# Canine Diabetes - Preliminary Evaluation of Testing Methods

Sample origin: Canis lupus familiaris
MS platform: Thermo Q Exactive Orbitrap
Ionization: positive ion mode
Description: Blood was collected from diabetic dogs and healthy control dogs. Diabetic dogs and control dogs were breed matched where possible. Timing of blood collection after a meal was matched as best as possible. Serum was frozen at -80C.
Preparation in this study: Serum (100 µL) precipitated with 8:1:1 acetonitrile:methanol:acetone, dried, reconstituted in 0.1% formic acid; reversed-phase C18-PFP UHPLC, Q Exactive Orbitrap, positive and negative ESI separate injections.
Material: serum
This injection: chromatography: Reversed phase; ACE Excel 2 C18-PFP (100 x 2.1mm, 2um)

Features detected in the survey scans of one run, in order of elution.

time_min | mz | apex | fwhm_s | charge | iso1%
11.35 | 102.0064 | 2.6e5 | 6 | - | -
11.35 | 83.5168 | 1.7e5 | 2 | - | -
11.36 | 225.1955 | 3.5e5 | 2 | 1 | 15
11.36 | 89.0081 | 2.5e5 | 2 | - | -
11.36 | 82.0221 | 4.4e5 | 5 | - | -
11.38 | 89.5066 | 8.6e5 | 1 | - | -
11.38 | 91.5044 | 4.2e5 | 4 | - | -
11.39 | 90.5067 | 1.0e6 | 5 | - | -
11.39 | 331.2472 | 2.0e5 | 3 | 1 | 25
11.40 | 89.0081 | 2.5e5 | 3 | - | -
11.40 | 83.5168 | 1.6e5 | 6 | - | -
11.40 | 89.5066 | 8.0e5 | 1 | - | -
11.40 | 229.1218 | 5.1e5 | 2 | 1 | 17
11.41 | 273.2530 | 3.2e5 | 3 | 1 | 15
11.41 | 259.2372 | 1.9e5 | 2 | - | -
11.41 | 704.4361 | 1.8e5 | 2 | 1 | 52
11.42 | 149.0232 | 2.3e5 | 2 | - | -
11.42 | 345.1109 | 1.8e5 | 2 | 1 | 24
11.42 | 90.5067 | 9.7e5 | 3 | - | -
11.42 | 229.0491 | 6.0e5 | 2 | 2 | 25
11.42 | 186.0546 | 5.9e5 | 2 | - | -
11.42 | 151.5327 | 3.4e5 | 2 | 2 | 21
11.42 | 172.0456 | 2.6e5 | 2 | 2 | 23
11.42 | 376.2009 | 2.4e5 | 3 | - | -
11.42 | 386.1378 | 2.3e5 | 3 | - | -
11.42 | 144.0483 | 2.2e5 | 2 | - | -
11.42 | 223.0959 | 2.1e5 | 2 | - | -
11.42 | 330.0751 | 1.9e5 | 2 | - | -
11.42 | 193.5726 | 1.7e5 | 2 | 2 | 28
11.42 | 144.5632 | 1.7e5 | 2 | - | -
11.42 | 167.5374 | 1.6e5 | 2 | - | -
11.42 | 164.0600 | 8.5e5 | 2 | 2 | 21
11.42 | 154.0335 | 6.7e5 | 2 | 2 | 13
11.42 | 249.5622 | 3.0e5 | 2 | 2 | 28
11.42 | 103.0540 | 2.7e5 | 2 | - | -
11.42 | 131.0491 | 2.0e5 | 2 | - | -
11.42 | 257.0801 | 2.0e5 | 2 | 2 | 37
11.42 | 174.0438 | 1.8e5 | 2 | - | -
11.42 | 156.0708 | 1.8e5 | 2 | 2 | 29
11.42 | 569.2163 | 1.7e5 | 2 | 1 | 38
11.42 | 190.0855 | 1.6e5 | 2 | - | -
11.43 | 89.5066 | 6.9e5 | 1 | - | -
11.43 | 152.5328 | 3.3e5 | 2 | - | -
11.43 | 207.0540 | 2.9e5 | 2 | 2 | 23
11.43 | 310.1015 | 2.7e5 | 2 | 1 | 19
11.43 | 149.0594 | 2.6e5 | 2 | - | -
11.43 | 145.5300 | 2.5e5 | 2 | - | -
11.43 | 167.0832 | 2.4e5 | 2 | - | -
11.43 | 173.0461 | 4.5e5 | 2 | 2 | 23
11.43 | 152.5518 | 1.8e5 | 2 | - | -
11.43 | 289.0488 | 1.7e5 | 2 | - | -
11.43 | 171.1375 | 1.8e5 | 5 | - | -
11.44 | 248.5544 | 1.9e5 | 2 | - | -
11.45 | 301.0744 | 4.1e5 | 2 | 1 | 21
11.45 | 159.0914 | 1.0e6 | 2 | 1 | 12
11.45 | 327.1305 | 1.0e6 | 2 | 1 | 19
11.45 | 173.5387 | 2.3e5 | 2 | - | -
11.45 | 130.0648 | 9.0e5 | 2 | 1 | 8
11.45 | 231.0759 | 6.9e5 | 2 | 1 | 13
11.45 | 70.0124 | 4.7e5 | 3 | - | -
11.45 | 328.0594 | 3.7e5 | 2 | 1 | 17
11.45 | 146.0597 | 2.6e5 | 4 | - | -
11.45 | 132.0805 | 2.1e5 | 2 | - | -
11.45 | 173.0361 | 2.0e5 | 2 | - | -
11.45 | 384.1221 | 1.8e5 | 2 | 1 | 21
11.45 | 350.2066 | 1.8e5 | 2 | 1 | 31
11.45 | 147.0677 | 1.6e5 | 2 | - | -
11.45 | 187.0863 | 1.5e5 | 2 | - | -
11.46 | 163.0520 | 1.1e6 | 2 | 2 | 14
11.46 | 89.5066 | 7.4e5 | 2 | - | -
11.46 | 172.0383 | 5.5e5 | 2 | 2 | 13
11.46 | 171.0380 | 4.2e5 | 2 | 2 | 16
11.46 | 268.0597 | 2.0e5 | 2 | 2 | 36
11.46 | 183.5652 | 1.9e5 | 2 | 2 | 29
11.46 | 142.5388 | 1.7e5 | 2 | - | -
11.46 | 151.5251 | 1.6e5 | 2 | - | -
11.47 | 424.3259 | 2.7e5 | 5 | 1 | 28
11.48 | 172.1692 | 2.2e5 | 2 | - | -
11.48 | 449.3263 | 1.9e5 | 9 | - | -
11.49 | 558.4209 | 2.1e5 | 8 | - | -
11.49 | 89.5066 | 8.7e5 | 2 | - | -
11.49 | 82.0221 | 4.0e5 | 5 | - | -
11.50 | 89.0081 | 2.4e5 | 5 | - | -
11.50 | 89.5066 | 8.0e5 | 1 | - | -
11.51 | 343.2945 | 2.7e5 | 2 | 1 | 23
11.51 | 251.1269 | 1.8e5 | 2 | - | -
11.52 | 279.1583 | 1.3e6 | 2 | 1 | 17
11.52 | 165.0907 | 6.5e5 | 2 | - | -
11.52 | 200.0827 | 4.7e5 | 2 | 2 | 21
11.52 | 151.0751 | 3.5e5 | 4 | - | -
11.52 | 89.0081 | 2.5e5 | 2 | - | -
11.53 | 89.5066 | 8.6e5 | 2 | - | -
11.53 | 91.5044 | 4.9e5 | 6 | - | -
11.54 | 427.3130 | 2.2e5 | 10 | 1 | 17
11.55 | 102.0610 | 2.5e5 | 8 | - | -
11.55 | 95.0438 | 2.4e5 | 70 | - | -
11.56 | 169.1583 | 2.9e5 | 5 | 1 | 15
11.56 | 89.5066 | 1.0e6 | 2 | - | -
11.56 | 89.0081 | 2.8e5 | 2 | - | -
11.57 | 73.0646 | 1.7e5 | 1 | - | -
11.59 | 405.3002 | 1.9e5 | 8 | 1 | 8
11.59 | 83.5168 | 1.6e5 | 3 | - | -
11.59 | 719.4543 | 5.1e5 | 3 | 1 | 24
11.59 | 514.3944 | 2.3e5 | 8 | - | -
11.59 | 89.5066 | 9.8e5 | 3 | - | -
11.59 | 91.5044 | 5.1e5 | 5 | - | -
11.59 | 70.0125 | 4.9e5 | 12 | - | -
11.59 | 82.0221 | 4.3e5 | 8 | - | -
11.60 | 311.2183 | 2.9e5 | 2 | 1 | 21
11.60 | 102.0064 | 2.4e5 | 9 | - | -
11.60 | 184.6086 | 1.8e5 | 3 | - | -
11.60 | 289.2366 | 1.2e6 | 3 | 1 | 18
11.60 | 145.1220 | 1.1e6 | 3 | 1 | 8
11.60 | 718.4514 | 1.1e6 | 3 | - | -
11.60 | 73.0647 | 8.0e5 | 3 | 1 | 5
11.61 | 90.5067 | 1.3e6 | 10 | - | -
11.62 | 83.5168 | 1.5e5 | 2 | - | -
11.62 | 91.5044 | 5.0e5 | 2 | - | -
11.62 | 182.1172 | 2.6e5 | 2 | 1 | 14
11.62 | 169.1219 | 1.7e5 | 5 | - | -
11.63 | 89.0081 | 2.5e5 | 2 | - | -
11.64 | 295.2260 | 8.5e5 | 3 | 1 | 20
11.64 | 348.2734 | 1.9e5 | 3 | - | -
11.64 | 522.3741 | 2.2e5 | 9 | - | -
11.65 | 91.5044 | 4.8e5 | 2 | - | -
11.65 | 544.3871 | 1.6e5 | 9 | - | -
11.65 | 316.2473 | 1.5e5 | 2 | 1 | 25
11.65 | 140.0679 | 1.3e6 | 35 | 1 | 6
11.65 | 353.2290 | 1.1e6 | 4 | 1 | 21
11.65 | 205.6139 | 1.0e6 | 4 | 2 | 23
11.65 | 313.2364 | 7.2e5 | 4 | - | -
11.65 | 82.0221 | 4.0e5 | 3 | - | -
11.65 | 226.1269 | 2.3e5 | 4 | - | -
11.66 | 89.0081 | 2.6e5 | 3 | - | -
11.67 | 89.5066 | 8.8e5 | 4 | - | -
11.67 | 113.0593 | 2.4e5 | 3 | - | -
11.67 | 348.2008 | 7.1e5 | 2 | 1 | 22
11.67 | 70.0125 | 4.5e5 | 2 | - | -
11.67 | 353.1561 | 4.1e5 | 2 | 1 | 16
11.67 | 225.1479 | 1.8e5 | 2 | 1 | 17
11.69 | 500.3602 | 3.0e5 | 10 | 2 | 51
11.69 | 470.3676 | 2.7e5 | 6 | - | -
11.69 | 540.3651 | 2.5e5 | 4 | 1 | 35
11.70 | 704.5152 | 1.9e5 | 8 | 1 | 33
11.70 | 104.1067 | 1.8e5 | 4 | - | -
11.70 | 92.5223 | 1.9e5 | 2 | - | -
11.71 | 89.5066 | 9.0e5 | 1 | - | -
11.71 | 70.0125 | 4.3e5 | 5 | - | -
11.72 | 89.0081 | 2.7e5 | 2 | - | -
11.73 | 82.0221 | 3.8e5 | 1 | - | -
11.74 | 89.5066 | 9.5e5 | 2 | - | -
11.74 | 89.0081 | 2.7e5 | 2 | - | -
11.76 | 89.5066 | 9.3e5 | 1 | - | -
11.76 | 89.0081 | 3.0e5 | 2 | - | -
11.76 | 660.4885 | 2.2e5 | 10 | - | -
11.76 | 102.0063 | 2.2e5 | 16 | - | -
11.77 | 478.3473 | 3.5e5 | 9 | 1 | 23
11.78 | 456.3340 | 3.8e5 | 9 | 2 | 48
11.78 | 595.4203 | 1.8e5 | 9 | - | -
11.79 | 92.5223 | 2.1e5 | 37 | - | -
11.79 | 478.8489 | 1.8e5 | 11 | - | -
11.79 | 447.8207 | 1.7e5 | 8 | 1 | 22
11.80 | 89.5066 | 9.2e5 | 3 | - | -
11.80 | 70.0125 | 4.3e5 | 5 | - | -
11.80 | 309.1299 | 1.2e6 | 2 | 1 | 14
11.80 | 304.1746 | 6.5e5 | 2 | 1 | 15
11.80 | 113.0594 | 4.7e5 | 2 | 1 | 7
11.81 | 89.0081 | 2.4e5 | 1 | - | -
11.84 | 573.4063 | 2.6e5 | 9 | - | -
11.84 | 616.4622 | 2.5e5 | 8 | - | -
11.84 | 102.0608 | 2.2e5 | 34 | - | -
11.85 | 434.3210 | 4.0e5 | 10 | 2 | 52
11.85 | 89.5066 | 1.0e6 | 2 | - | -
11.85 | 209.1531 | 1.9e5 | 3 | 1 | 21
11.86 | 551.3943 | 3.0e5 | 11 | 2 | 61
11.86 | 425.8076 | 1.6e5 | 10 | 2 | 52
11.86 | 82.0221 | 3.9e5 | 16 | - | -
11.89 | 214.0891 | 3.1e5 | 2 | - | -
11.89 | 91.5044 | 6.8e5 | 17 | - | -
11.89 | 70.0125 | 4.1e5 | 22 | - | -
11.89 | 89.0081 | 2.9e5 | 2 | - | -
11.89 | 188.0614 | 1.9e5 | 3 | 2 | 19
11.89 | 89.5066 | 1.0e6 | 5 | - | -
11.90 | 102.0071 | 2.2e5 | 14 | - | -
11.90 | 89.0081 | 3.0e5 | 2 | - | -
11.91 | 482.3679 | 3.6e5 | 5 | 1 | 26
11.91 | 412.3077 | 3.1e5 | 10 | 1 | 14
11.93 | 572.4360 | 2.6e5 | 8 | - | -
11.93 | 282.2055 | 2.2e5 | 2 | - | -
11.93 | 403.7946 | 1.6e5 | 9 | - | -
11.93 | 89.0081 | 2.9e5 | 2 | - | -
11.93 | 529.8830 | 2.2e5 | 9 | 2 | 38
11.95 | 529.3813 | 4.0e5 | 9 | - | -
11.95 | 89.5066 | 9.6e5 | 2 | - | -
11.95 | 89.0081 | 2.8e5 | 1 | - | -
11.97 | 169.1583 | 2.1e5 | 3 | 1 | 15
11.97 | 762.5559 | 2.0e5 | 9 | 1 | 39
11.97 | 646.4544 | 1.9e5 | 8 | 2 | 61
11.97 | 507.3683 | 4.3e5 | 10 | - | -
11.99 | 507.8699 | 2.6e5 | 9 | 2 | 40
11.99 | 99.0138 | 1.7e5 | 13 | - | -
11.99 | 89.0081 | 2.8e5 | 2 | - | -
11.99 | 498.8548 | 1.8e5 | 9 | 2 | 58
12.02 | 89.0081 | 3.1e5 | 2 | - | -
12.02 | 624.4418 | 2.2e5 | 9 | - | -
12.02 | 89.5066 | 9.9e5 | 5 | - | -
12.04 | 487.8328 | 1.7e5 | 9 | - | -
12.05 | 485.3551 | 4.8e5 | 10 | 2 | 60
12.05 | 602.4282 | 2.7e5 | 10 | 2 | 69
12.05 | 528.4097 | 2.4e5 | 7 | - | -
12.05 | 296.2551 | 2.3e5 | 2 | - | -
12.05 | 476.8418 | 2.1e5 | 9 | 1 | 18
12.07 | 89.5066 | 1.0e6 | 2 | - | -
12.08 | 580.4156 | 3.3e5 | 10 | - | -
12.08 | 185.1532 | 3.0e5 | 3 | 1 | 15
12.08 | 718.5298 | 2.2e5 | 9 | - | -
12.08 | 454.8287 | 2.2e5 | 10 | - | -
12.09 | 89.0081 | 3.2e5 | 4 | - | -
12.09 | 342.2630 | 2.3e5 | 2 | 1 | 22
12.09 | 580.9169 | 2.5e5 | 8 | - | -
12.10 | 89.5066 | 1.0e6 | 2 | - | -
12.10 | 230.2472 | 6.4e5 | 2 | 1 | 15
12.12 | 262.1431 | 3.4e5 | 2 | 1 | 16
12.12 | 277.1792 | 7.5e5 | 2 | - | -
12.12 | 463.3420 | 5.2e5 | 9 | 2 | 50
12.12 | 91.5044 | 7.3e5 | 11 | - | -
12.12 | 89.0081 | 3.0e5 | 2 | - | -
12.17 | 432.8155 | 1.8e5 | 9 | 2 | 57
12.17 | 333.1663 | 1.7e5 | 2 | 1 | 21
12.17 | 558.4023 | 3.9e5 | 9 | 2 | 59
12.17 | 216.0957 | 2.8e5 | 2 | 2 | 25
12.17 | 674.5041 | 2.5e5 | 9 | - | -
12.17 | 443.8064 | 1.5e5 | 9 | 2 | 52
12.18 | 441.3287 | 4.6e5 | 9 | 2 | 50
12.18 | 89.0081 | 3.1e5 | 2 | - | -
12.18 | 153.1272 | 1.8e5 | 3 | - | -
12.18 | 171.1376 | 5.7e5 | 3 | 1 | 12
12.19 | 186.2213 | 2.4e5 | 2 | 1 | 20
12.19 | 102.0623 | 1.6e5 | 8 | - | -
12.19 | 89.0081 | 3.1e5 | 1 | - | -
12.19 | 209.1532 | 2.4e5 | 3 | 1 | 14
12.19 | 89.5066 | 1.0e6 | 1 | - | -
12.19 | 114.0912 | 4.2e5 | 3 | 1 | 8
12.19 | 704.4356 | 2.1e5 | 2 | 1 | 43
12.19 | 653.4622 | 1.9e5 | 10 | 2 | 77
12.20 | 536.3895 | 4.2e5 | 11 | 1 | 24
12.20 | 227.2000 | 1.6e5 | 2 | - | -
12.22 | 82.0221 | 3.4e5 | 9 | - | -
12.23 | 91.5044 | 7.4e5 | 6 | - | -
12.23 | 536.8906 | 2.9e5 | 9 | 1 | 10
12.23 | 631.4450 | 2.3e5 | 9 | - | -
12.23 | 89.5066 | 1.1e6 | 2 | - | -
12.23 | 527.8757 | 2.1e5 | 8 | 2 | 46
12.24 | 89.0081 | 3.3e5 | 2 | - | -
12.25 | 70.0124 | 3.5e5 | 3 | - | -
12.25 | 484.3833 | 1.6e5 | 7 | 1 | 29
12.25 | 99.0138 | 1.7e5 | 8 | - | -
12.25 | 89.5066 | 1.1e6 | 3 | - | -
12.26 | 419.3154 | 3.3e5 | 9 | - | -
12.26 | 376.2009 | 1.9e5 | 4 | 1 | 30
12.26 | 820.5979 | 1.7e5 | 9 | 1 | 45
12.27 | 630.4776 | 2.2e5 | 9 | - | -
12.27 | 631.9507 | 1.7e5 | 9 | - | -
12.29 | 540.4095 | 2.6e5 | 5 | - | -
12.29 | 505.8627 | 2.0e5 | 9 | - | -
12.30 | 89.5066 | 1.1e6 | 2 | - | -
12.30 | 82.0221 | 3.0e5 | 6 | - | -
12.30 | 514.3761 | 4.6e5 | 10 | 2 | 56
12.30 | 609.4362 | 2.8e5 | 10 | - | -
12.32 | 609.9376 | 2.1e5 | 10 | 2 | 43
12.33 | 89.5066 | 1.2e6 | 5 | - | -
12.33 | 391.3047 | 1.7e5 | 2 | 1 | 21
12.33 | 413.2862 | 1.7e5 | 2 | 1 | 26
12.33 | 91.5044 | 8.4e5 | 8 | - | -
12.33 | 70.0125 | 3.4e5 | 7 | - | -
12.33 | 183.1740 | 1.9e5 | 7 | - | -
12.34 | 102.0067 | 1.9e5 | 14 | - | -
12.35 | 111.1164 | 2.1e5 | 2 | - | -
12.35 | 483.8496 | 1.9e5 | 9 | - | -
12.35 | 129.1272 | 7.4e5 | 2 | 1 | 10
12.35 | 492.3632 | 4.7e5 | 9 | 1 | 20
12.35 | 587.4218 | 3.2e5 | 8 | 1 | 34
12.35 | 776.5718 | 1.8e5 | 9 | - | -
12.35 | 682.4841 | 1.7e5 | 8 | - | -
12.35 | 199.1688 | 1.6e5 | 6 | 1 | 17
12.35 | 327.0071 | 2.5e5 | 3 | - | -
12.35 | 185.1531 | 1.7e5 | 6 | - | -
12.36 | 329.0042 | 2.3e5 | 3 | 1 | 12
12.36 | 99.0138 | 1.6e5 | 5 | - | -
12.36 | 587.9247 | 2.2e5 | 8 | - | -
12.37 | 492.8645 | 2.6e5 | 9 | 1 | 12
12.38 | 718.4514 | 1.1e6 | 3 | 1 | 48
12.39 | 128.1068 | 3.4e5 | 3 | - | -
12.40 | 70.0125 | 3.1e5 | 2 | - | -
12.40 | 89.5066 | 1.3e6 | 6 | - | -
12.40 | 89.0081 | 3.9e5 | 6 | - | -
12.40 | 177.0543 | 7.5e5 | 2 | 1 | 10
12.40 | 223.0960 | 6.5e5 | 2 | 1 | 13
12.40 | 149.0231 | 1.9e5 | 2 | - | -
12.41 | 354.2841 | 9.6e5 | 3 | 1 | 18
12.41 | 84.0637 | 3.5e5 | 38 | - | -
12.41 | 380.2551 | 2.3e5 | 2 | 1 | 24
12.41 | 586.4515 | 1.8e5 | 8 | - | -
12.43 | 565.4100 | 3.7e5 | 8 | 1 | 26
12.43 | 461.8364 | 1.7e5 | 10 | 2 | 60
12.43 | 470.3500 | 5.0e5 | 9 | 1 | 17
12.43 | 272.2577 | 1.9e5 | 2 | 1 | 16
12.44 | 70.0125 | 2.9e5 | 2 | - | -
12.44 | 191.1426 | 7.5e5 | 2 | 1 | 12
12.44 | 556.8970 | 1.7e5 | 9 | - | -
12.45 | 565.9118 | 2.5e5 | 8 | - | -
12.45 | 470.8516 | 2.3e5 | 10 | - | -
12.45 | 102.0610 | 1.7e5 | 10 | - | -
12.46 | 84.0637 | 3.3e5 | 3 | - | -
12.47 | 732.5456 | 1.9e5 | 7 | - | -
12.47 | 288.2889 | 1.6e5 | 2 | - | -
12.47 | 278.2083 | 3.3e5 | 9 | - | -
12.48 | 70.0125 | 2.9e5 | 3 | - | -
12.48 | 660.4704 | 1.9e5 | 9 | - | -
12.48 | 543.8986 | 2.2e5 | 10 | 2 | 37
12.49 | 89.0081 | 4.0e5 | 4 | - | -
12.49 | 111.0513 | 1.6e5 | 10 | - | -
12.49 | 638.4576 | 2.1e5 | 10 | 2 | 74
12.50 | 543.3967 | 4.0e5 | 9 | - | -
12.50 | 256.2264 | 3.7e5 | 14 | - | -
12.50 | 534.8839 | 1.6e5 | 9 | 2 | 72
12.50 | 89.0081 | 4.0e5 | 1 | - | -
12.50 | 448.3366 | 3.4e5 | 10 | 2 | 53
12.50 | 89.5066 | 1.1e6 | 2 | - | -
12.52 | 407.3007 | 8.6e5 | 3 | 1 | 27
12.52 | 422.3195 | 3.7e5 | 3 | - | -
12.52 | 89.0081 | 3.4e5 | 2 | - | -
12.53 | 70.0125 | 3.2e5 | 3 | - | -
12.53 | 257.6191 | 3.0e5 | 2 | 2 | 29
12.53 | 228.1196 | 7.2e5 | 2 | 2 | 29
12.53 | 768.5371 | 3.3e5 | 2 | 1 | 49
12.53 | 773.4927 | 2.6e5 | 2 | 1 | 50
12.53 | 236.1056 | 1.6e5 | 2 | - | -
12.54 | 84.0637 | 4.7e5 | 4 | - | -
12.54 | 99.0138 | 1.7e5 | 9 | - | -
12.56 | 89.5066 | 1.2e6 | 3 | - | -
12.56 | 468.3076 | 1.2e6 | 2 | 1 | 25
12.56 | 89.0081 | 4.1e5 | 3 | - | -
12.56 | 104.1068 | 2.8e5 | 3 | - | -
12.57 | 199.1688 | 7.9e5 | 3 | 1 | 13
12.57 | 209.1531 | 7.0e5 | 2 | 1 | 15
12.57 | 111.1165 | 4.7e5 | 3 | 1 | 9
12.57 | 526.2922 | 2.4e5 | 3 | 1 | 35
12.57 | 217.1793 | 2.3e5 | 3 | 1 | 14
12.57 | 193.1220 | 1.8e5 | 3 | - | -
12.57 | 70.0125 | 3.0e5 | 2 | - | -
12.57 | 142.1224 | 1.8e5 | 3 | - | -
12.58 | 521.3836 | 4.4e5 | 9 | 2 | 48
12.58 | 84.0637 | 3.8e5 | 2 | - | -
12.58 | 616.9457 | 1.7e5 | 9 | 2 | 41
12.58 | 544.3627 | 4.8e5 | 2 | 1 | 45
12.58 | 512.8706 | 1.7e5 | 9 | - | -
12.59 | 110.9892 | 1.7e5 | 12 | - | -
12.59 | 89.5066 | 1.2e6 | 1 | - | -
12.59 | 502.2918 | 2.7e5 | 3 | 1 | 28
12.60 | 89.0081 | 4.2e5 | 3 | - | -
12.60 | 179.1062 | 1.2e6 | 2 | 1 | 11
12.60 | 616.4437 | 2.4e5 | 11 | - | -
12.61 | 688.5191 | 1.6e5 | 8 | - | -
12.61 | 91.0084 | 1.9e5 | 46 | - | -
12.62 | 99.0137 | 1.7e5 | 6 | - | -
12.63 | 70.0125 | 2.9e5 | 6 | - | -
12.63 | 426.3232 | 2.2e5 | 8 | 2 | 43
12.63 | 594.4314 | 2.4e5 | 10 | - | -
12.63 | 219.1122 | 1.6e5 | 2 | - | -
12.64 | 494.3230 | 3.1e5 | 3 | 1 | 30
12.64 | 92.5031 | 1.5e5 | 2 | - | -
12.65 | 89.0081 | 4.5e5 | 3 | - | -
12.65 | 594.9323 | 1.7e5 | 9 | 2 | 39
12.67 | 490.8573 | 1.5e5 | 7 | - | -
12.67 | 268.2263 | 2.2e5 | 2 | 1 | 20
12.67 | 290.2082 | 3.0e5 | 2 | 1 | 22
12.67 | 99.0137 | 1.6e5 | 1 | - | -
12.68 | 499.3707 | 3.6e5 | 9 | - | -
12.68 | 542.3231 | 3.3e5 | 3 | 1 | 31
12.69 | 180.1015 | 2.7e5 | 2 | - | -
12.69 | 499.8722 | 1.8e5 | 11 | - | -
12.69 | 299.2571 | 1.6e5 | 2 | 1 | 20
12.70 | 219.1949 | 2.0e5 | 2 | - | -
12.70 | 89.5066 | 1.3e6 | 2 | - | -
12.71 | 89.0081 | 4.4e5 | 3 | - | -
12.71 | 518.3232 | 4.0e5 | 3 | 1 | 25
12.71 | 452.2759 | 2.2e5 | 2 | 1 | 26
12.72 | 572.4172 | 2.5e5 | 8 | - | -
12.72 | 92.5031 | 1.5e5 | 3 | - | -
12.72 | 110.9893 | 1.7e5 | 11 | - | -
12.74 | 544.3385 | 5.2e5 | 4 | 1 | 31
12.74 | 89.5066 | 1.2e6 | 1 | - | -
12.74 | 502.2920 | 2.0e5 | 3 | 1 | 33
12.74 | 572.9194 | 1.8e5 | 8 | - | -
12.76 | 208.0984 | 9.4e5 | 2 | 2 | 21
12.76 | 437.1924 | 4.2e5 | 2 | 1 | 26
12.76 | 70.0125 | 2.4e5 | 6 | - | -
12.76 | 197.1532 | 1.6e5 | 6 | - | -
12.76 | 432.2372 | 1.5e5 | 2 | - | -
